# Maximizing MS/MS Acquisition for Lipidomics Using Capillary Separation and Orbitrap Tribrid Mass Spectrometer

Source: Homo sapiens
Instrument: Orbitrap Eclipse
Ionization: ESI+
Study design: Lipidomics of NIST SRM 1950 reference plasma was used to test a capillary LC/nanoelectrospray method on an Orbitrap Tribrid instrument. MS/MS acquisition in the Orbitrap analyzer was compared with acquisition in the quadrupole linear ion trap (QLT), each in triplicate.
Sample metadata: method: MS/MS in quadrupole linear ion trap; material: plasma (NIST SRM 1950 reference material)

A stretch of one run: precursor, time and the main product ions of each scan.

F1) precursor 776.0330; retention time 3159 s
strong (>30%): 512.8660 717.9580 544.8561 516.7720 428.7090 580.8820 607.9390 593.8580
medium (5-30%): 427.8941 471.1151 511.8720 469.7910 470.7100 443.8120 386.6960 429.2071 554.9410 358.7721

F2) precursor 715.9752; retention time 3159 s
strong (>30%): 510.9540 579.0230 542.9850 384.6760 385.0601 356.8541 399.6610 521.9300 427.0160 441.6941 468.9890 606.0671
medium (5-30%): 514.7760 483.7340 484.1420 564.9060 564.0070 495.7541

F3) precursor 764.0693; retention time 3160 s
strong (>30%): 102.0900 88.1210
medium (5-30%): 695.1331 748.5430 621.6661 494.2141 362.3380 671.0800
weak (<5%): 553.4620 585.7340 501.7770 506.1680 622.2780 118.0650 543.5001 582.0850 512.8560 482.7570

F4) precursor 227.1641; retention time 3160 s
strong (>30%): 83.0551 72.9790
weak (<5%): 69.0471 107.0860 96.9980 102.0050 208.9840

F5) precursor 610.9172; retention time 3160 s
strong (>30%): 356.1130 355.1160
medium (5-30%): 284.9490 510.8751 299.9390 384.7801 542.8870 239.9340 220.9840 239.1451 299.1740 444.8641 483.5570 514.7531 149.0140 468.9410 240.2860 426.9540

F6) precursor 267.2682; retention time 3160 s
strong (>30%): 56.9160 95.1020 207.1741 98.9680
medium (5-30%): 133.1271 108.9400 149.0130 151.0271 249.1151 123.1480 165.0250 97.1130 85.0410 119.0980 81.0790 71.0181 211.0950 83.0171

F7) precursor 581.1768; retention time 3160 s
strong (>30%): 412.0760 423.7551 465.9310 508.0090 382.0261 197.0640 547.3721 424.1990
medium (5-30%): 549.8770 539.7031 396.8491 410.9290 394.0180 102.1200 526.1351 353.9900 397.6790 449.4700

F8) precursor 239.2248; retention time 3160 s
strong (>30%): 102.1241 221.1410 90.9850 44.9611 104.9641 73.0360 89.0100
medium (5-30%): 56.9711 123.0080 95.1030 71.1010 132.9040 109.0951 58.9991 69.0170 162.9971 80.9600 98.9641

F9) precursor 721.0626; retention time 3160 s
strong (>30%): 88.0161
medium (5-30%): 583.9741 568.8751 402.8730 610.6531 583.0830 515.5580 558.6070 530.9480 525.1470 575.5030 488.1200 650.3890 703.7000 440.7010 561.0210 426.7551 418.8400

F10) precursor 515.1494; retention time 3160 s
strong (>30%): 88.0770 89.0410
medium (5-30%): 384.8590 120.9990 421.0630 357.0370 370.7290 402.8560 388.6620 356.6841
weak (<5%): 497.0040 374.8641 389.1450 398.9790 427.0270 497.3150 491.0350

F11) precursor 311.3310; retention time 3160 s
strong (>30%): 239.0760 221.1051 225.0140
medium (5-30%): 72.9951 91.0760 56.9981 227.0060 71.0271
weak (<5%): 102.1050 69.0090

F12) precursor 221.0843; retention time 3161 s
strong (>30%): 148.9570
medium (5-30%): 91.0431 73.0530 75.0160 93.0731
weak (<5%): 121.0770 177.0551 209.0381 44.9160 108.9990 56.9240 92.0310 95.0420

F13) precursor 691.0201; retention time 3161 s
strong (>30%): 549.0110 522.1040 440.8951 507.1070
medium (5-30%): 398.6870 356.9280 464.8080 479.4581 526.7941 553.8071 480.0360 496.8530 521.7081 371.7891 368.8070 422.6750 85.9611 567.0000

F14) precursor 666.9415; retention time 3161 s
strong (>30%): 369.3741
medium (5-30%): 458.8660 515.7980 416.8281 624.6490 543.0190 500.8651 189.2100 135.1181 473.8130 388.6951 624.9540 147.1070 542.6600 121.1040 161.1801
weak (<5%): 243.1501 432.1221

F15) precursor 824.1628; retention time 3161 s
strong (>30%): 552.9641 88.0110 584.9120 511.0310 468.9841 526.1620 183.9400 384.6730
medium (5-30%): 440.6960 585.2811 553.4520 442.9521 426.6710 442.0770 583.8770 372.0850 465.9630 249.0460

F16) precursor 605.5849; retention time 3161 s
strong (>30%): 299.2400 346.3380 570.4940
medium (5-30%): 81.0410 300.2380 109.0210 97.0640 83.0351 563.8740 587.6901 457.7201 521.9060 429.1190 266.0831 71.0690 472.9800 94.9200 267.0800

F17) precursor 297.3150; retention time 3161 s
strong (>30%): 226.9460 225.1340 56.9441 54.9331
medium (5-30%): 73.0550 81.1111 224.8291 91.0291 229.0190 97.1150 280.9810 226.0760 282.9900 69.0310 82.9821 111.1210 93.1000 85.0541

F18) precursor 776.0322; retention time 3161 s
strong (>30%): 581.9610 719.0161 471.7640 102.0970 485.9210 567.8751 608.7501 514.2630 429.8150 387.8530 550.0740 402.6590 517.9540 581.3970 513.8610 428.7110 517.1360 538.8580

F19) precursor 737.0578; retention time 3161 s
strong (>30%): 553.9180 526.9510 88.1211 469.8980 585.9030 384.7590 511.9240
medium (5-30%): 74.0250 554.4601 399.7380 386.4211 400.7560 427.8820 469.4431 586.4601 621.0770 677.9730 541.9700

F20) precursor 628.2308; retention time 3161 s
strong (>30%): 239.0930 296.9810 222.9461 227.0330 221.0620 224.8790 102.0480 299.0630 225.9071 355.0691 240.9220 371.1810 148.9230 242.0231 368.8990 123.1200 151.1240 341.3401

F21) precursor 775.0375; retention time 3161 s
strong (>30%): 541.9061 510.0070 578.0300 314.3371 605.0140 425.8090 715.0201 467.9260 482.7941 355.7520 383.8240 514.0720
medium (5-30%): 525.7690 183.9060 715.3370 513.7640 590.9271 399.7780

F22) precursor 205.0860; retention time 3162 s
strong (>30%): 177.9070 149.0701 114.9321 123.9990 149.9880 119.0280 188.1380 87.9171 134.8450 123.0391 87.0080
medium (5-30%): 133.0020 191.0540 101.9140 121.8550 159.9440 106.0200 106.9630

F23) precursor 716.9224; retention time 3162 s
strong (>30%): 511.9660 469.8530 427.7700 579.9230 385.6830 515.5750 385.1520 564.7660 442.7710 469.1011 484.1001 426.7480 606.8740 592.7740 357.8581 484.7251 699.0910 543.9821

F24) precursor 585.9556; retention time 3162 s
strong (>30%): 429.7231 439.7020 412.8900 471.9711 370.3850 481.9670 387.6550 397.7210 454.7770 356.1841 388.1140 370.7801 438.8311 430.0990 371.1610 513.8630
medium (5-30%): 440.1081 387.2340

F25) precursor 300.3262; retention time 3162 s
strong (>30%): 56.9580 282.1620 71.0181
medium (5-30%): 68.9930 85.0900 83.0640 114.0440 132.8611 86.0420 98.1321 89.0290 240.0510 110.9840 88.0180 115.0240 182.1231 163.1310 283.7550

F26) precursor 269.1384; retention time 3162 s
strong (>30%): 99.0500 56.9530 100.0490 54.9730 88.0680
medium (5-30%): 71.0500 157.9430 68.8780 227.9401 137.0530 103.0331 107.0820 109.1281 210.0500 154.0120 233.8000 235.1530 111.0801

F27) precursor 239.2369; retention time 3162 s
strong (>30%): 102.0870 221.1040 90.9450 105.0201 73.0070 88.9181 56.9820
medium (5-30%): 95.0090 58.9660 82.9971 119.0541 137.0780 151.1030 162.9620 81.0920 149.1540 66.9220 166.9730

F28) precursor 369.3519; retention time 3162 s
strong (>30%): 129.0211 111.0520 101.0520 147.0051 284.9961 73.0051
medium (5-30%): 90.9940 71.0511 357.7591 57.0480 355.1190 300.9970 148.9951 299.0490 167.0350 268.9070
weak (<5%): 54.9271 151.0500

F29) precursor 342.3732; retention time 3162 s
strong (>30%): 57.0160 85.0191 98.9810 71.0630 54.9350
medium (5-30%): 91.0590 95.0460 188.1751 268.2080 80.9451 324.0840 127.0050 111.1170 269.1481 123.1001 83.9460 285.0730 266.2550

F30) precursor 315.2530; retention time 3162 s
strong (>30%): 57.0131 227.0441 92.0020 91.0350 82.9961 140.1781 149.0731 123.1030 54.9600 216.1081 81.9410 70.9881
medium (5-30%): 102.0820 203.1550 94.9060 150.0911 69.9180 203.9850

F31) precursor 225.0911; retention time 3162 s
strong (>30%): 55.0051 83.0431
medium (5-30%): 72.9981
weak (<5%): 69.0431 56.9800

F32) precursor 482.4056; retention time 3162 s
strong (>30%): 283.1340 133.0341 89.0860 236.9991 398.9120 297.2740
medium (5-30%): 465.0781 176.9450 83.0200 354.4030 370.7990 355.0141 252.0001 377.3460 374.8230 243.1210 80.9571 371.1390

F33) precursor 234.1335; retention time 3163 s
strong (>30%): 173.0750 217.0990 155.0511 111.0601
medium (5-30%): 101.0250 54.9890 83.0861 71.0291 198.9620 89.0430 178.0351 206.0480 93.0971 174.1711 57.0590 99.0781 129.0720 122.0160

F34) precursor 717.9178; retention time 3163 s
strong (>30%): 523.9090 512.9380 470.8221 580.9080 565.7460 428.7510 400.9451 485.8660 537.7911 442.8960 356.7330 498.9320 384.8130 386.8700 184.0950 495.7510 479.5681
medium (5-30%): 701.0900

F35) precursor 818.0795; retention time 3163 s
strong (>30%): 184.1591 553.0491 468.8640 185.1921 777.0970 468.3480 384.7740 584.8430
medium (5-30%): 424.8130 594.7060 448.2940 526.9090 732.2480 356.8810 800.2380 441.8350 547.3091 425.7980

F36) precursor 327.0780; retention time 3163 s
strong (>30%): 239.0960 221.0450
medium (5-30%): 224.9790 99.0471 72.9601 102.1221 91.1221 57.0181
weak (<5%): 234.1160 251.1690 71.0360 164.0781 154.0550 243.8451

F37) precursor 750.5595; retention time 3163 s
strong (>30%): 184.0231
medium (5-30%): 88.0311 361.2380 86.0920 392.3801
weak (<5%): 623.0630 146.9300 385.1731

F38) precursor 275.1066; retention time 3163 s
strong (>30%): 105.0401 197.1930
medium (5-30%): 56.9140 121.1080 257.0540 135.0620 215.0420 108.9760 95.0340 133.0350 172.9601 149.0981 123.0690 84.9941 107.0060 137.0070 69.0050 161.0181

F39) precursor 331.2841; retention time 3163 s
strong (>30%): 99.0981
medium (5-30%): 95.1310 270.9821 57.0100 229.0890 313.2250 81.0060 54.8910 73.0300 88.0901 82.9840 116.9240 109.0660 85.0040 91.1080 148.8911 223.9071
weak (<5%): 97.0640

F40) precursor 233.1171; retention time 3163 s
strong (>30%): 57.0210 58.9450 121.0631
medium (5-30%): 107.1190 215.0530 69.0070 144.9240 163.0060 191.0001 187.0311 159.1260 109.0581 176.7861 148.9690 173.0230 131.0610 104.9281 175.2181

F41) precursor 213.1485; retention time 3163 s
strong (>30%): 69.0780 213.1460 99.0930 55.0160 141.1071 57.0051
medium (5-30%): 126.0150 80.9530 121.0361 171.0051 157.0800 97.1210 195.1970 107.0480 138.9980 124.9791 67.0280 82.8701

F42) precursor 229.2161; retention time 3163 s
strong (>30%): 100.0701
medium (5-30%): 69.0330 114.1420 115.0190 54.9520 88.0980
weak (<5%): 151.0450 105.0980 57.0350

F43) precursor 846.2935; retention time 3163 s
strong (>30%): 239.0750 221.1001 225.2260 166.9750 369.0261 295.1300
medium (5-30%): 312.2850 514.4301 421.9621 149.1671 220.7990 154.9481 460.7290 354.9230 469.7990 592.3641 425.2910 778.0070

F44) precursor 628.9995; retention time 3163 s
strong (>30%): 396.8390 369.8480 438.7760 453.8391 355.0000
medium (5-30%): 372.0861 123.0570 223.2020 481.0750 522.8950 505.2010 224.9571 284.9501 454.9801 437.0380 566.3380 519.6680 285.9720

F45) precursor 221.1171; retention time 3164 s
strong (>30%): 72.9450 91.1010 92.0571 73.9690
medium (5-30%): 180.1030 88.0740 166.0430 86.9401 56.9310 207.0120 204.0830
weak (<5%): 162.1350 138.1011 58.0211 75.0080 208.1750 133.8881 101.0470

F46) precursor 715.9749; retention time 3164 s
strong (>30%): 511.9000 469.8430 515.8250 385.7880 484.7780 579.7941 442.8220 426.7370 564.8330 522.9840 427.9720 607.2170 483.8920
medium (5-30%): 606.8911 357.8220 543.8141 468.8610 385.2851

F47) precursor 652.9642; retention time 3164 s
strong (>30%): 555.9921 513.7571
medium (5-30%): 528.8060 531.8970 471.9970 484.9321 359.6750 486.7121 486.1931 600.0751 429.9320 556.4170 587.9710 514.1021 402.7620 467.3830 527.1180 379.7160

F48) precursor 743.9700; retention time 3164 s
strong (>30%): 538.9030 620.8610 496.8690 511.8741 454.7671
medium (5-30%): 412.6940 469.7661 525.9190 427.7410 468.8800 413.1100 702.0000 483.8520 561.7560 356.7310 543.8921 426.8091 441.8611

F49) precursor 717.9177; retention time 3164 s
strong (>30%): 524.8461 184.1330 566.8510 429.7090 565.2021 428.9180 552.8100 471.8870 510.8000 387.7131 496.7261 545.0080 386.9280 401.9131 581.9510 499.9230
medium (5-30%): 356.9120 522.9510

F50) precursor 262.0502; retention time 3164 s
strong (>30%): 177.9470 99.0731
medium (5-30%): 158.9291 56.9750 141.0410 243.9691 172.9360 174.0930 83.0030 73.9701 200.9990 175.9750 133.0980 111.0340
weak (<5%): 149.0540 199.9230 189.9791 229.8560

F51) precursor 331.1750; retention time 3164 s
strong (>30%): 99.0390 331.1720
medium (5-30%): 271.0950 229.0851 90.9981 176.9500 57.0350 81.0381 109.0820 83.0670 71.0240 313.0891 239.2670 88.0290
weak (<5%): 55.0070 108.0710 203.0461 258.9430

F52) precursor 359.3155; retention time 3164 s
strong (>30%): 99.0110 100.0360
medium (5-30%): 270.1390 57.0210 97.0180 54.9141 71.0451
weak (<5%): 177.2041 109.0931 226.0630 85.0250 83.0770 149.1771 95.0691 225.0861 269.1520 90.9070

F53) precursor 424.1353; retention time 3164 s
strong (>30%): 99.1200 353.8340
medium (5-30%): 56.9981 88.9391 102.0570 353.3260 338.0740 133.0250 381.7761 115.0690 355.7971 352.3140 406.1111 83.0510 142.1600 351.8240 239.1860 71.0960

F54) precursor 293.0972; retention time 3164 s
strong (>30%): 101.0340 123.0210
medium (5-30%): 148.8750 58.9991 56.9720 197.1010 137.1511 133.0640 233.2721 135.1181 68.9741 246.9910
weak (<5%): 97.1061 162.9180 190.9630 144.9450 180.9980 71.0470

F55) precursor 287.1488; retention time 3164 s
strong (>30%): 99.0971 111.0761 68.9601
medium (5-30%): 269.0471 160.9640 62.9730 95.1120 56.9660 135.0691 80.9961 83.0030 147.1350 271.0451 133.1550 116.8780 162.8100 123.1330 149.1321

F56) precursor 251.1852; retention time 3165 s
strong (>30%): 102.0950 235.1650 58.9700 195.9660
medium (5-30%): 56.9740 100.9470 59.8920 234.1680 206.2140 121.0581 224.1481 148.9940 150.1250 98.8751 209.9521 152.0800 191.9681 140.0281

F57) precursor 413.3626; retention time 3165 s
strong (>30%): 357.7970 110.9370 56.9920 71.0540 129.0001 85.0590 147.1581
medium (5-30%): 58.9260 354.8250 101.0110 395.0221 86.9680 239.2431 114.9690 88.0290 359.9101 267.2190 277.2411

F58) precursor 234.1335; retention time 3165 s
strong (>30%): 56.9211 179.0961
medium (5-30%): 123.0490 217.2350 118.1550
weak (<5%): 135.0801 101.0050 147.0790 121.1030 80.9761 161.0540

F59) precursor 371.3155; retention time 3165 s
strong (>30%): 286.9571 73.0181 91.1000 357.0410 284.9910 111.0810 355.1980
medium (5-30%): 359.8711 149.0290 129.0341 150.9540 93.0200 130.0320 286.1430 92.0240 146.9520 75.0400 271.0660

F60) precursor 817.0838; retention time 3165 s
strong (>30%): 183.9991
medium (5-30%): 483.7340 551.8200 86.1221 184.8211 466.0410 622.9691 519.2730 482.3770 356.8571 467.7240 581.1900 525.0110 550.7500 426.7660 726.8171 509.7900 360.1601

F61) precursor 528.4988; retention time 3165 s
strong (>30%): 102.1380 184.0831
medium (5-30%): 103.1090 104.0820 511.3191

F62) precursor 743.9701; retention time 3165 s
strong (>30%): 540.8911 513.9171 623.0610 622.7220 498.7950 456.9330 512.7010 386.7480 286.3151 184.1720 527.8890
medium (5-30%): 472.1190 88.1190 430.0070 402.8040 621.7760 469.6631 538.6680

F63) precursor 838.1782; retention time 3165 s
strong (>30%): 102.1180 184.0771 552.9800
medium (5-30%): 584.8430 483.7470 525.7690 510.9151 616.1860 526.1060 514.3880 595.2620 442.7720 384.3621 497.9420 649.5380 557.8930 358.2490
weak (<5%): 551.0320

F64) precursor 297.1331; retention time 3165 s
strong (>30%): 226.9940 54.9400 225.0750
medium (5-30%): 73.0720 91.0960 81.0510 226.0330 229.0240 69.0240 83.0880 97.0140 281.0110 283.1080 93.0630 71.0240 79.0311 75.0021 279.1851

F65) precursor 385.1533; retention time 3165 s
strong (>30%): 227.0540 225.1050
medium (5-30%): 221.1360 241.1191 358.6610 226.1440 223.0691 72.9380 166.9890 299.1050 151.0180 239.0771 148.9491 91.1200 300.8371 301.1900 229.0641 99.0190

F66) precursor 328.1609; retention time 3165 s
strong (>30%): 239.0040 221.0880 225.1010
medium (5-30%): 98.9611 226.9600 91.1040 72.9120 252.0440
weak (<5%): 233.8370 71.0190 97.0901 90.0531 234.1950

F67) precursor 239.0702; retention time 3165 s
strong (>30%): 102.1261 221.1131 90.9820 88.9891 72.9520 105.1170 56.9530
medium (5-30%): 123.1421 95.1151 81.0391 58.9740 54.9291 109.1170 133.0670 85.0590 119.0840 165.0421 82.9540

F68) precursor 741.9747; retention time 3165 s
strong (>30%): 617.9901 183.9870 102.1310 536.0850 509.5061 522.9970 409.7450 550.6820 451.7810
medium (5-30%): 617.4221 439.9810 358.1390 705.7921 494.0560 618.5301 740.4690 508.4810 559.1031

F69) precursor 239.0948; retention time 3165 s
strong (>30%): 222.1100 103.1070 91.0621 73.0280 91.9440 104.9880 56.9720
medium (5-30%): 89.0510 157.9850 84.9910 195.1980 161.0311 141.9810 165.9781 98.0420 198.0390 102.0870 179.9410

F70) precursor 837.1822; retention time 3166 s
strong (>30%): 102.0990 184.0080
medium (5-30%): 583.9820 552.1550 356.6551 524.8070 410.2700 284.0370 521.1930 818.9290 103.1260 667.4261 425.8250 88.0490 358.9430 72.0391 610.0190 531.6800

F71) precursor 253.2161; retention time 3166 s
strong (>30%): 197.1050 98.9700 141.0311 56.9410 179.0520 109.1080
medium (5-30%): 80.9931 96.9660 95.0820 151.0770 85.0690 122.9791 134.9860 70.9950 83.0911 69.0770 235.1671 106.9800

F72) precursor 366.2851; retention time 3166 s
strong (>30%): 101.0580 88.0891 56.9670
medium (5-30%): 102.1010 58.9420 82.9950 99.0370 125.1010 97.1310 198.2041 319.1530 159.1981 337.9390 149.1151 204.0901 167.0591 348.9810 137.8380

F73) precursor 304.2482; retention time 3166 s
strong (>30%): 111.1520 68.9891
medium (5-30%): 113.0740 304.2440 99.1091 102.1030
weak (<5%): 287.1320 88.0110 73.0290 70.9251 56.9390

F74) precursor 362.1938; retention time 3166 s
strong (>30%): 88.1171 344.2381
medium (5-30%): 56.9660 334.1170 162.9861 239.0951 315.9780 119.0550 232.0080 220.9051 129.0951 172.9921 302.1671 159.8790 264.2591 70.0570 256.2470 186.0280
